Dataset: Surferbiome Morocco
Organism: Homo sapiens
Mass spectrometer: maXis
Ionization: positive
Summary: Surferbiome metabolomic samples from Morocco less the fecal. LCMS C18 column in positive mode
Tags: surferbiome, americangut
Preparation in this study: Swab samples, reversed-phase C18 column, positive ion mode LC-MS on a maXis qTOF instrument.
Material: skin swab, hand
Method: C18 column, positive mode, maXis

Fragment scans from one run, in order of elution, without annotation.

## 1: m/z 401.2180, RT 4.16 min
VERY STRONG, above 60% of base peak: [401.215]
STRONG, 25-60%: [121.067, 125.099, 149.059, 165.130, 209.157, 213.116, 219.181, 233.083, 243.100, 245.140, 345.208, 385.275, 387.231]

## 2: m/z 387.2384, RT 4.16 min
VERY STRONG, above 60% of base peak: [99.046, 125.099, 167.112, 387.240]
STRONG, 25-60%: [97.104, 107.089, 153.093, 163.123, 177.132, 179.111, 189.121, 227.125, 367.213, 369.223]

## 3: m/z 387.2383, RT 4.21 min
VERY STRONG, above 60% of base peak: [387.239]
STRONG, 25-60%: [97.107, 125.097, 209.120]
MEDIUM, 5-25%: [83.050, 101.061, 149.107, 171.104, 195.137, 277.222, 292.031, 323.122, 369.232, 371.206]

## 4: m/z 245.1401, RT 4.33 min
VERY STRONG, above 60% of base peak: [245.137]
STRONG, 25-60%: [114.093, 124.089, 126.104, 129.072, 133.050, 161.147, 171.104, 207.038, 211.093, 227.134, 228.133, 235.111, 236.950]

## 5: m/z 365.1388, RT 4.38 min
VERY STRONG, above 60% of base peak: [365.138]
MEDIUM, 5-25%: [125.092, 135.045, 167.071, 177.119, 243.106, 249.147, 257.161, 273.189, 292.196, 303.193, 310.274, 363.169, 363.217]

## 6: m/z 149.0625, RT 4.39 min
VERY STRONG, above 60% of base peak: [149.063]
MEDIUM, 5-25%: [105.037]
WEAK, below 5%: [74.980, 87.093, 90.866, 98.000, 101.851, 105.964, 106.036, 110.011, 121.966, 130.835, 138.044]

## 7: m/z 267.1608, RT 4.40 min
VERY STRONG, above 60% of base peak: [267.158]
STRONG, 25-60%: [83.054, 95.090, 121.065, 135.119, 180.089, 186.141, 205.129, 205.160, 233.231, 248.197, 249.046, 249.150, 251.166]

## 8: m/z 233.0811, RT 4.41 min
VERY STRONG, above 60% of base peak: [233.081]
MEDIUM, 5-25%: [200.140]
WEAK, below 5%: [93.071, 99.078, 109.098, 111.079, 135.122, 185.033, 189.065, 189.085, 200.058, 208.982, 210.098, 215.165]

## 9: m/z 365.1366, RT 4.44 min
VERY STRONG, above 60% of base peak: [365.137]
MEDIUM, 5-25%: [85.066, 143.105, 145.101, 173.099, 202.136, 233.037, 289.083, 331.182, 345.241, 349.205, 363.176, 363.208, 363.312]

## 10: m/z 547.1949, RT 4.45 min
VERY STRONG, above 60% of base peak: [337.106]
STRONG, 25-60%: [338.110]
MEDIUM, 5-25%: [89.062, 105.072, 133.089, 143.110, 221.139, 233.080, 234.081, 339.108, 351.204, 529.271, 545.304, 545.350]

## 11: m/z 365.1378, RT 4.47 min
VERY STRONG, above 60% of base peak: [365.138]
MEDIUM, 5-25%: [97.070, 127.081, 141.091, 151.079, 167.067, 182.981, 183.100, 187.146, 218.869, 277.153, 313.145, 329.171, 363.215]

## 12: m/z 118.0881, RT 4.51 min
VERY STRONG, above 60% of base peak: [118.088]
MEDIUM, 5-25%: [78.178]

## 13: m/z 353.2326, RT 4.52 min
VERY STRONG, above 60% of base peak: [353.230]
STRONG, 25-60%: [351.217]
MEDIUM, 5-25%: [107.089, 137.097, 166.038, 181.085, 196.144, 203.109, 227.166, 237.155, 296.111, 318.169, 346.340, 351.188]

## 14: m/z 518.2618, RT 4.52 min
VERY STRONG, above 60% of base peak: [95.052, 201.130, 227.136, 441.216]
STRONG, 25-60%: [89.058, 143.087, 183.121, 195.096, 202.132, 261.110, 321.167, 382.197, 439.243, 502.320]

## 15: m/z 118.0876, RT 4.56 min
VERY STRONG, above 60% of base peak: [118.088]
MEDIUM, 5-25%: [77.330, 104.064]
WEAK, below 5%: [108.225]

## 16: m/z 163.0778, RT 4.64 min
VERY STRONG, above 60% of base peak: [105.036, 163.079]
MEDIUM, 5-25%: [91.042, 106.040, 119.092, 135.087, 138.021, 138.137]
WEAK, below 5%: [98.981, 119.048, 152.085]

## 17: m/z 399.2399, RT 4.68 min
VERY STRONG, above 60% of base peak: [399.241]
STRONG, 25-60%: [101.062, 125.101, 127.079, 207.141, 209.117, 221.193, 224.144, 227.129, 234.122, 363.223, 379.255, 381.190, 397.253]

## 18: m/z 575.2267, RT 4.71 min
VERY STRONG, above 60% of base peak: [337.107]
STRONG, 25-60%: [261.111, 338.109, 365.139]
MEDIUM, 5-25%: [95.052, 201.128, 231.124, 262.116, 293.681, 353.233, 366.140, 367.143, 555.284, 573.299]

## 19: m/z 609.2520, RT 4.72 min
VERY STRONG, above 60% of base peak: [609.252]
STRONG, 25-60%: [549.229]
MEDIUM, 5-25%: [147.120, 167.074, 227.145, 287.166, 365.129, 369.166, 430.202, 489.209, 573.330, 606.327, 607.313, 607.376]

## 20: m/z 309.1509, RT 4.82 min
VERY STRONG, above 60% of base peak: [291.196, 309.155]
STRONG, 25-60%: [85.103, 109.065, 133.063, 139.130, 151.118, 155.114, 190.179, 191.113, 207.081, 269.139, 277.130, 290.221]

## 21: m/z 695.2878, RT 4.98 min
VERY STRONG, above 60% of base peak: [695.290]
STRONG, 25-60%: [253.161, 635.269]
MEDIUM, 5-25%: [105.073, 147.081, 163.116, 230.248, 351.221, 381.201, 405.246, 455.195, 576.256, 636.260, 693.384]

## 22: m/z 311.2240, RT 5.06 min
VERY STRONG, above 60% of base peak: [91.055, 93.071, 109.103, 149.062, 155.110, 193.116, 257.194, 275.200, 277.216, 293.218, 295.230, 309.213]
STRONG, 25-60%: [291.216, 292.202]

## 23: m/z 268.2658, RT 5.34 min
VERY STRONG, above 60% of base peak: [268.267]
MEDIUM, 5-25%: [127.075, 133.107, 155.152, 165.131, 173.131, 175.116, 176.157, 187.102, 203.112, 205.131, 221.124, 223.204, 251.222]

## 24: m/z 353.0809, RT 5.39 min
VERY STRONG, above 60% of base peak: [353.080]
MEDIUM, 5-25%: [87.043, 103.074, 170.089, 179.159, 187.149, 198.086, 223.077, 235.169, 266.881, 320.248, 324.277, 337.233, 346.133]

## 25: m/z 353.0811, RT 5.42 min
VERY STRONG, above 60% of base peak: [353.083]
MEDIUM, 5-25%: [96.095, 127.079, 133.103, 160.995, 173.097, 209.086, 213.082, 245.240, 261.217, 281.212, 336.267, 337.237, 351.237]

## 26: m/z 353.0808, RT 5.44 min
VERY STRONG, above 60% of base peak: [353.082]
STRONG, 25-60%: [161.134, 319.235]
MEDIUM, 5-25%: [100.083, 125.097, 131.069, 199.151, 200.165, 208.060, 225.127, 269.127, 295.093, 295.226, 338.246]

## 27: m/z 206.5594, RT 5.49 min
VERY STRONG, above 60% of base peak: [105.035]
STRONG, 25-60%: [106.038, 179.004, 195.048, 197.017]
MEDIUM, 5-25%: [119.000, 160.992, 161.024, 161.994, 179.031, 180.011, 187.113, 196.050, 204.058]

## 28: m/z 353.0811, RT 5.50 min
VERY STRONG, above 60% of base peak: [353.081]
MEDIUM, 5-25%: [96.093, 125.099, 127.112, 138.056, 149.133, 227.061, 261.229, 293.194, 315.242, 330.167, 334.298, 335.258, 337.233]

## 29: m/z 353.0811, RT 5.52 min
VERY STRONG, above 60% of base peak: [353.081]
MEDIUM, 5-25%: [109.106, 131.087, 151.157, 188.148, 243.213, 299.249, 317.204, 335.232, 337.233, 345.161, 351.103, 351.178, 351.218]

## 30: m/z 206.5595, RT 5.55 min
VERY STRONG, above 60% of base peak: [105.035]
STRONG, 25-60%: [179.003, 195.052, 197.017]
MEDIUM, 5-25%: [106.038, 143.007, 149.099, 152.180, 160.994, 162.008, 186.073, 187.124, 196.121, 204.053]

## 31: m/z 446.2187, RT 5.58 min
VERY STRONG, above 60% of base peak: [132.104]
MEDIUM, 5-25%: [86.099, 133.108, 139.078, 149.063, 155.115, 169.094, 181.120, 218.137, 287.166, 334.100, 343.107, 444.284, 444.377]

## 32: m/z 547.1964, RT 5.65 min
VERY STRONG, above 60% of base peak: [337.108]
MEDIUM, 5-25%: [149.061, 209.053, 233.080, 337.238, 338.111, 545.353]
WEAK, below 5%: [187.108, 261.155, 263.076, 267.002, 335.906, 339.110, 545.182]

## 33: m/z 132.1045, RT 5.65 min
VERY STRONG, above 60% of base peak: [86.099, 132.104]
MEDIUM, 5-25%: [87.104, 91.057, 113.961]

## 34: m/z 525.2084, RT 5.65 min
VERY STRONG, above 60% of base peak: [525.209]
MEDIUM, 5-25%: [107.087, 149.061, 157.087, 235.009, 239.174, 258.278, 261.111, 262.118, 262.995, 305.103, 337.098, 409.130, 523.272]

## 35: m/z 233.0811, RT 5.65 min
VERY STRONG, above 60% of base peak: [233.080]
MEDIUM, 5-25%: [101.027, 102.030, 105.033, 128.157, 138.051, 157.092, 161.066, 175.101, 201.049, 209.142, 210.072, 215.034, 217.199]

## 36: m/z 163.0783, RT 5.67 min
VERY STRONG, above 60% of base peak: [105.037, 163.079]
STRONG, 25-60%: [88.081, 106.040, 117.074, 152.050]
MEDIUM, 5-25%: [100.992]

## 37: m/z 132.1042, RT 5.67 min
VERY STRONG, above 60% of base peak: [86.099, 132.105]
MEDIUM, 5-25%: [85.004, 115.038, 115.076]

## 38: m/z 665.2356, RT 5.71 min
VERY STRONG, above 60% of base peak: [351.123]
STRONG, 25-60%: [337.106]
MEDIUM, 5-25%: [338.108, 352.125, 353.079]
WEAK, below 5%: [203.143, 337.161, 339.113, 351.212, 353.127, 354.078, 663.426, 663.454]

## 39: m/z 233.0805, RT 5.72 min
VERY STRONG, above 60% of base peak: [233.080]
MEDIUM, 5-25%: [91.916, 106.089, 119.085, 167.144, 175.082, 180.046, 209.070, 217.198, 223.109]
WEAK, below 5%: [95.090, 105.039, 133.064, 215.181]

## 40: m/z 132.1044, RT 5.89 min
VERY STRONG, above 60% of base peak: [86.098, 132.104]
MEDIUM, 5-25%: [113.963]

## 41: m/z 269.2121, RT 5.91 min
VERY STRONG, above 60% of base peak: [109.105, 111.085, 111.119, 123.121, 163.149, 183.140, 207.217, 223.210, 251.207]
STRONG, 25-60%: [81.069, 95.087, 97.109, 233.185, 235.215]

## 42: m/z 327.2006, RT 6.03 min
VERY STRONG, above 60% of base peak: [327.201]
STRONG, 25-60%: [91.055, 149.062]
MEDIUM, 5-25%: [85.099, 123.123, 143.116, 159.013, 163.078, 171.107, 209.064, 277.265, 287.102, 290.239, 325.241]

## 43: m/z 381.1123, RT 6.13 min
VERY STRONG, above 60% of base peak: [381.112]
MEDIUM, 5-25%: [105.039, 107.086, 111.117, 115.080, 133.086, 153.128, 165.092, 175.116, 273.218, 281.231, 294.243, 322.333, 363.319]

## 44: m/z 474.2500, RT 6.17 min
VERY STRONG, above 60% of base peak: [132.104]
STRONG, 25-60%: [163.078]
MEDIUM, 5-25%: [86.099, 123.121, 130.160, 133.109, 164.084, 177.108, 203.184, 205.162, 327.654, 343.149, 471.332, 472.328]

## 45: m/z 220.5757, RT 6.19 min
VERY STRONG, above 60% of base peak: [105.037]
STRONG, 25-60%: [106.040, 163.077]
MEDIUM, 5-25%: [160.992, 161.093, 179.004, 181.969, 194.042, 197.019, 203.180, 204.972, 209.064, 215.022, 219.019]

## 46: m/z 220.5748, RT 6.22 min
VERY STRONG, above 60% of base peak: [105.034]
STRONG, 25-60%: [179.005]
MEDIUM, 5-25%: [97.115, 106.040, 109.104, 121.063, 160.998, 161.020, 163.075, 170.050, 197.019, 209.071, 209.157, 218.073]

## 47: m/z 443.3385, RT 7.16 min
VERY STRONG, above 60% of base peak: [443.338]
MEDIUM, 5-25%: [173.094, 191.180, 425.343, 441.326]
WEAK, below 5%: [179.070, 187.110, 187.148, 239.142, 347.319, 380.338, 389.169, 407.330, 427.354]

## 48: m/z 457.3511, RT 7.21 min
VERY STRONG, above 60% of base peak: [457.352]
MEDIUM, 5-25%: [111.119, 245.230, 325.289, 455.355]
WEAK, below 5%: [127.117, 157.094, 159.131, 199.173, 231.209, 351.207, 353.292, 439.350, 455.310]

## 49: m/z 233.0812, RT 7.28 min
VERY STRONG, above 60% of base peak: [233.079]
MEDIUM, 5-25%: [107.049, 110.069, 110.105, 115.963, 116.962, 155.191, 165.130, 170.964, 187.148, 192.092, 197.008, 197.890, 215.089]

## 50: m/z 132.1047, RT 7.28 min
VERY STRONG, above 60% of base peak: [86.098, 132.104]
MEDIUM, 5-25%: [86.004, 126.969]

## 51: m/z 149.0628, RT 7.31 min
VERY STRONG, above 60% of base peak: [149.062]
STRONG, 25-60%: [105.036]
MEDIUM, 5-25%: [107.088, 118.979, 122.100, 125.974]
WEAK, below 5%: [106.097]

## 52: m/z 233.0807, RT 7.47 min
VERY STRONG, above 60% of base peak: [233.081]
MEDIUM, 5-25%: [121.102, 129.861, 134.065, 135.121, 145.127, 188.003, 204.082, 214.209]
WEAK, below 5%: [75.901, 158.991, 195.204]

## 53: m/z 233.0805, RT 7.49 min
VERY STRONG, above 60% of base peak: [233.080]
MEDIUM, 5-25%: [96.089, 141.988, 191.181, 230.193]
WEAK, below 5%: [229.957]

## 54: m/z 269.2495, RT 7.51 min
VERY STRONG, above 60% of base peak: [251.238]
STRONG, 25-60%: [81.073, 121.104, 153.129, 233.227, 269.247]
MEDIUM, 5-25%: [97.066, 125.097, 135.117, 139.113, 167.145, 177.163, 209.190, 252.248]

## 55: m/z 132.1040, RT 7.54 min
VERY STRONG, above 60% of base peak: [86.100, 132.105]
MEDIUM, 5-25%: [94.875, 110.021, 111.022, 113.963, 115.134]
WEAK, below 5%: [91.010, 112.871]

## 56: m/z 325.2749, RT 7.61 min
VERY STRONG, above 60% of base peak: [95.088, 279.233, 325.274]
STRONG, 25-60%: [83.088, 85.103, 86.098, 99.085, 117.072, 121.102, 125.105, 147.122, 242.102, 246.015, 261.219]

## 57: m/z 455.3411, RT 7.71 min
VERY STRONG, above 60% of base peak: [455.336]
MEDIUM, 5-25%: [437.338, 453.337]
WEAK, below 5%: [117.091, 149.101, 179.148, 187.109, 190.138, 191.142, 309.221, 357.245, 389.332, 435.332, 436.331]

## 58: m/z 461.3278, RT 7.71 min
VERY STRONG, above 60% of base peak: [425.340, 443.310, 445.372, 459.350]
STRONG, 25-60%: [97.103, 122.106, 135.119, 189.166, 202.127, 215.133, 275.279, 441.352, 444.350, 459.304]

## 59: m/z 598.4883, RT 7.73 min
VERY STRONG, above 60% of base peak: [581.458, 598.487]
STRONG, 25-60%: [117.092, 133.087, 596.472]
MEDIUM, 5-25%: [173.172, 177.114, 188.106, 263.002, 297.279, 437.339, 580.348, 582.460, 595.906]

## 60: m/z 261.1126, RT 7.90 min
VERY STRONG, above 60% of base peak: [261.111]
MEDIUM, 5-25%: [107.089, 117.089, 127.045, 138.137, 139.886, 168.986, 184.107, 207.143, 208.143, 209.151, 217.146, 217.178, 228.171]

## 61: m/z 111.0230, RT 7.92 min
VERY STRONG, above 60% of base peak: [88.004, 91.059, 93.035, 100.010, 107.012, 109.027, 111.022]
STRONG, 25-60%: [105.070]

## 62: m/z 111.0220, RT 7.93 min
VERY STRONG, above 60% of base peak: [87.006, 88.010, 106.015, 109.021, 111.022]
STRONG, 25-60%: [90.017, 91.057]

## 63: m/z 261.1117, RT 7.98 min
VERY STRONG, above 60% of base peak: [261.112]
MEDIUM, 5-25%: [110.073, 128.988, 163.083, 183.118, 214.171, 228.072, 228.186, 238.903]

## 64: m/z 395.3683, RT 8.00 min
VERY STRONG, above 60% of base peak: [395.367]
MEDIUM, 5-25%: [91.055, 133.107, 135.118, 145.110, 147.121, 157.104, 159.118, 199.149, 283.244, 295.249, 353.322, 377.328, 393.354]

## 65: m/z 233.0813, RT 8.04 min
VERY STRONG, above 60% of base peak: [233.081]
MEDIUM, 5-25%: [98.061, 137.065, 141.040, 144.860, 193.088, 201.125, 217.161]
WEAK, below 5%: [199.098]

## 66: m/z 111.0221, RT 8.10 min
VERY STRONG, above 60% of base peak: [88.005, 97.013]
STRONG, 25-60%: [84.949, 89.001, 102.088, 111.018]
MEDIUM, 5-25%: [101.000, 108.923]

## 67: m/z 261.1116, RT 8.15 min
VERY STRONG, above 60% of base peak: [261.114]
MEDIUM, 5-25%: [83.019, 100.928, 113.063, 123.084, 139.073, 169.095, 179.103, 244.210, 245.118]
WEAK, below 5%: [197.977, 219.787]

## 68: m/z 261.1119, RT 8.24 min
VERY STRONG, above 60% of base peak: [261.114]
MEDIUM, 5-25%: [109.099, 125.097, 128.123, 149.023, 180.009, 193.865, 209.125, 227.175, 227.211, 237.914, 244.117, 245.118, 247.727]

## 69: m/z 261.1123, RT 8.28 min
VERY STRONG, above 60% of base peak: [261.113]
MEDIUM, 5-25%: [124.087, 133.073, 149.101, 167.110, 175.114, 198.162, 210.115, 221.051, 234.091, 243.127, 243.161, 244.092, 255.900]

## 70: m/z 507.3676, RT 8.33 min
VERY STRONG, above 60% of base peak: [507.369]
MEDIUM, 5-25%: [88.081, 121.104, 125.092, 173.156, 176.085, 283.271, 296.261, 313.277, 333.324, 377.799, 491.413, 505.357, 505.397]

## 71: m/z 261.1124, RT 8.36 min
VERY STRONG, above 60% of base peak: [261.114]
MEDIUM, 5-25%: [94.106, 127.110, 162.096, 184.128, 203.106, 207.100, 207.141, 209.018, 210.167, 219.881, 225.133, 227.172, 247.004]

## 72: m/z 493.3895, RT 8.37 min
VERY STRONG, above 60% of base peak: [493.390]
MEDIUM, 5-25%: [109.103, 110.105, 121.103, 125.105, 135.121, 155.111, 175.150, 265.249, 358.204, 401.343, 475.372, 476.374, 491.375]

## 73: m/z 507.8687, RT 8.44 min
VERY STRONG, above 60% of base peak: [89.061, 177.112, 341.355, 373.215, 499.869]
STRONG, 25-60%: [97.104, 133.089, 210.118, 221.142, 358.769, 362.739, 377.797, 499.352, 507.872]

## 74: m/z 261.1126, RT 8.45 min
VERY STRONG, above 60% of base peak: [261.116]
MEDIUM, 5-25%: [105.078, 121.100, 123.121, 141.092, 143.111, 163.075, 189.139, 207.140, 208.771, 218.886, 258.831]
WEAK, below 5%: [138.874, 237.893]

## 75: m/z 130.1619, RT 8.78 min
VERY STRONG, above 60% of base peak: [130.162]
MEDIUM, 5-25%: [86.099]
WEAK, below 5%: [76.981, 84.103, 93.895, 112.043, 113.968]

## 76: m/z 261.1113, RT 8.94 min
VERY STRONG, above 60% of base peak: [261.112]
MEDIUM, 5-25%: [110.913, 135.036, 149.130, 204.172, 209.953, 229.015, 229.888, 247.749]
WEAK, below 5%: [172.120, 179.206, 244.888]

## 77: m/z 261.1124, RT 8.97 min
VERY STRONG, above 60% of base peak: [261.115]
MEDIUM, 5-25%: [121.052, 123.947, 141.094, 162.056, 164.204, 175.103, 204.104, 207.143, 209.156, 217.055, 245.158, 259.115, 259.172]

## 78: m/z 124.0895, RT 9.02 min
VERY STRONG, above 60% of base peak: [124.089]
MEDIUM, 5-25%: [104.068, 105.133]

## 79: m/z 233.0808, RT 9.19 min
VERY STRONG, above 60% of base peak: [233.082]
MEDIUM, 5-25%: [91.059, 93.998, 139.078, 144.958, 190.903, 192.106, 215.094, 227.148]
WEAK, below 5%: [77.022, 139.094, 147.067]

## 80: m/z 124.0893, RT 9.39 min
VERY STRONG, above 60% of base peak: [124.089]
WEAK, below 5%: [97.067]

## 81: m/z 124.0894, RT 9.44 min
VERY STRONG, above 60% of base peak: [124.090]
WEAK, below 5%: [83.059, 97.064]

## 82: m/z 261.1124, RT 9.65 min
VERY STRONG, above 60% of base peak: [261.114]
MEDIUM, 5-25%: [123.083, 168.075, 178.104, 178.893, 185.978, 190.088, 207.051, 215.756, 227.160, 243.155]
WEAK, below 5%: [207.134]

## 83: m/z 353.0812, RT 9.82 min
VERY STRONG, above 60% of base peak: [351.216]
STRONG, 25-60%: [152.103, 310.165, 333.219, 334.374, 351.121]
MEDIUM, 5-25%: [90.075, 113.135, 157.089, 288.863, 293.176, 307.259, 336.227, 353.081]

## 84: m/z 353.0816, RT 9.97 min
VERY STRONG, above 60% of base peak: [353.083]
STRONG, 25-60%: [231.147, 330.886]
MEDIUM, 5-25%: [163.967, 201.039, 217.038, 226.956, 230.141, 252.863, 308.795, 311.122, 313.018, 340.358, 351.215]

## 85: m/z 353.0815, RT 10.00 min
VERY STRONG, above 60% of base peak: [353.080]
STRONG, 25-60%: [289.840]
MEDIUM, 5-25%: [174.908, 184.887, 194.130, 211.983, 232.930, 259.205, 279.926, 300.826, 311.918, 322.825, 325.821, 350.890]
